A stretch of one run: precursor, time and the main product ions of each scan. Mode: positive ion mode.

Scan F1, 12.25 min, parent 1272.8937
309.277 27
310.283 6
1269.903 3
1270.423 3
1272.894 100

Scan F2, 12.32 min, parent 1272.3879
265.251 2
309.277 27
310.283 4
1269.411 2
1269.930 2
1272.394 100

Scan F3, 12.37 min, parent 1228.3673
309.280 38
310.281 12
1224.360 5
1224.865 5
1225.390 4
1225.860 6
1226.390 5
1228.369 100

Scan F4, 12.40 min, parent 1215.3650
283.264 7
284.269 3
309.279 16
310.278 4
1212.890 3
1213.852 2
1215.361 100

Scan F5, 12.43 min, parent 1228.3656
247.245 3
309.278 31
310.279 7
1224.388 4
1224.865 9
1225.384 5
1225.885 5
1226.377 5
1226.853 5
1228.367 100

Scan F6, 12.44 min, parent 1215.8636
283.261 10
309.279 27
310.281 4
1214.325 5
1215.864 100

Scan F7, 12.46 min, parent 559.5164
559.412 7
559.516 100

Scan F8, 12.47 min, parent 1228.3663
265.251 3
283.262 3
309.280 27
310.279 3
1224.357 6
1224.865 10
1225.397 4
1225.807 3
1226.331 3
1228.367 100

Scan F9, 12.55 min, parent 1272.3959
309.278 23
310.281 5
311.283 1
701.492 1
789.526 1
833.547 1
1269.427 2
1269.919 2
1270.427 3
1272.395 100

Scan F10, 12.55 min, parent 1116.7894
309.274 11
1113.813 6
1114.119 6
1116.790 100

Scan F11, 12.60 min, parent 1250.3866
121.101 1
265.252 1
309.278 19
310.282 5
525.375 1
1247.394 2
1247.905 3
1248.405 2
1248.884 1
1250.383 100

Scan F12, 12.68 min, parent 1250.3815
247.244 1
265.254 1
309.278 18
310.282 4
481.351 1
1215.369 1
1247.367 1
1247.906 2
1248.410 2
1250.382 100

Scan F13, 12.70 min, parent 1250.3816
265.254 1
309.278 19
310.283 3
311.294 1
353.302 1
657.449 1
1247.395 1
1247.906 1
1248.404 2
1250.381 100

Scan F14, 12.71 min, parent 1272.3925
265.252 1
309.278 19
310.281 5
311.288 1
613.426 1
1269.401 2
1269.922 1
1270.420 2
1272.393 100

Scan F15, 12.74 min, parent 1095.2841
309.279 5
1092.286 6
1095.281 100

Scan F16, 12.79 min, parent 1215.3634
283.260 7
309.279 16
310.280 4
1212.390 2
1212.867 3
1213.380 2
1213.856 3
1215.364 100

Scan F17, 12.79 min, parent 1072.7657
309.280 7
1069.262 8
1069.778 9
1070.280 7
1070.799 11
1072.771 100

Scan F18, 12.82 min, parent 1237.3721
283.262 6
284.266 4
309.278 35
310.277 4
1237.370 100

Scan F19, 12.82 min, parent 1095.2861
309.277 6
1095.285 100

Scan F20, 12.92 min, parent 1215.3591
283.266 4
309.279 13
310.282 3
311.286 3
1213.360 3
1215.362 100

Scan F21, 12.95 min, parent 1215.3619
265.253 2
283.264 6
309.279 20
310.281 2
1212.882 3
1215.360 100

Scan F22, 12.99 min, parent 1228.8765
265.253 2
309.278 33
310.280 8
1224.850 3
1225.366 5
1225.878 5
1226.393 4
1226.885 3
1228.872 100

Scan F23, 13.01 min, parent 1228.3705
309.279 32
310.286 6
1224.354 4
1224.867 5
1225.368 6
1225.848 2
1226.393 3
1226.857 2
1228.368 100

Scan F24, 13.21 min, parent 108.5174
57.937 100
88.004 40
97.010 66
99.946 18
100.945 11
101.948 41
102.955 13
106.016 30

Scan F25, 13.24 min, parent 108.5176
57.937 54
87.003 18
88.003 21
90.947 37
96.010 23
97.009 42
99.947 100
101.949 35
102.956 16
106.014 15

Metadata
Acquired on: maXis
Sample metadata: method: C18 reverse phase UHPLC, maXis Impact HD, ESI positive, LC-MS/MS; run type: blank
Study: GFOP - Food - Italy - Italy plate1
